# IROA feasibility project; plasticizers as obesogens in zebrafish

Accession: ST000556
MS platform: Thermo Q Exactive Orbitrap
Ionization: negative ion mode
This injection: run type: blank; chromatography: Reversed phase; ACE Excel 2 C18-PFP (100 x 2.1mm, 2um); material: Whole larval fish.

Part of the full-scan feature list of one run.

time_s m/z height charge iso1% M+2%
41 570.619 1.7e6 1 12 85
41 685.518 2.7e5 - - -
41 771.456 2.4e5 - - -
41 860.402 2.4e5 1 54 -
41 980.327 1.8e5 - - -
41 512.661 1.3e6 1 11 -
41 804.450 8.7e5 - - -
41 806.453 7.0e5 1 16 -
41 595.586 6.5e5 - - -
41 624.563 6.0e5 - - -
41 574.613 5.7e5 - - -
41 516.653 2.8e5 - - -
41 922.365 2.5e5 - - -
41 917.346 2.4e5 - - -
41 832.426 2.4e5 - - -
41 978.321 2.0e5 - - -
41 974.298 2.0e5 - - -
41 630.576 8.0e5 1 33 -
41 654.541 7.1e5 1 61 47
41 802.457 6.9e5 - - -
41 623.567 6.1e5 - - -
41 596.580 5.1e5 1 53 -
41 156.877 4.5e5 - - -
41 827.412 4.0e5 1 82 97
41 565.605 3.9e5 - - -
41 507.648 3.7e5 - - -
41 746.494 3.6e5 1 75 -
41 687.537 3.6e5 - - -
41 713.497 3.4e5 - - -
41 508.671 3.3e5 - - -
41 862.411 2.9e5 - - -
41 743.475 2.8e5 - - -
41 857.393 2.8e5 - - -
41 711.503 2.7e5 - - -
41 920.364 2.6e5 - - -
41 509.642 2.6e5 - - -
41 770.456 2.5e5 - - -
41 717.514 2.2e5 - - -
41 919.355 2.0e5 - - -
41 689.531 1.9e5 - - -
41 859.396 1.9e5 - - -
41 803.443 1.8e5 - - -
41 776.471 1.7e5 - - -
41 915.675 1.7e5 - - -
41 653.544 6.5e5 - - -
41 625.561 6.1e5 - - -
41 594.584 4.9e5 - - -
41 741.480 4.2e5 - - -
41 593.589 4.0e5 - - -
41 739.474 3.8e5 - - -
41 710.498 2.9e5 - - -
41 831.424 2.0e5 - - -
41 576.612 1.6e5 - - -
41 810.440 1.6e5 - - -
41 772.463 1.6e5 - - -
42 92.928 4.5e7 - - -
42 94.924 3.0e7 - - -
42 96.922 5.0e6 - - -
42 683.519 4.6e5 - - -
42 712.502 2.5e5 - - -
42 788.428 2.3e5 - - -
42 536.626 1.6e5 - - -
42 152.883 1.3e7 - - -
42 208.846 7.1e6 - - -
42 212.840 4.5e6 - - -
42 474.650 1.8e5 - - -
42 772.453 1.8e5 - - -
42 891.688 1.6e5 - - -
42 268.800 2.4e7 - - -
42 270.798 1.5e7 - - -
42 266.803 1.5e7 - - -
42 150.887 1.2e7 - - -
42 210.842 9.5e6 - - -
42 326.759 7.3e6 - - -
42 328.757 5.7e6 - - -
42 272.794 5.1e6 - - -
42 154.881 4.4e6 - - -
42 324.763 3.7e6 - - -
42 792.422 2.5e6 1 29 -
42 647.530 1.7e6 - - -
42 736.468 1.3e6 - - -
42 790.426 1.2e6 1 23 -
42 737.464 1.2e6 - - -
42 617.551 1.1e6 - - -
42 498.640 1.1e6 - - -
42 738.461 1.0e6 - - -
42 646.530 1.0e6 - - -
42 734.463 9.9e5 - - -
42 214.836 9.6e5 - - -
42 274.792 8.9e5 - - -
42 910.336 7.6e5 1 54 87
42 823.398 7.4e5 - - -
42 824.396 7.3e5 - - -
42 825.396 7.1e5 1 78 57
42 706.488 6.7e5 - - -
42 332.751 6.5e5 - - -
42 914.335 6.0e5 - - -
42 822.402 5.7e5 - - -
42 850.387 5.2e5 1 76 -
42 881.362 4.7e5 1 89 87
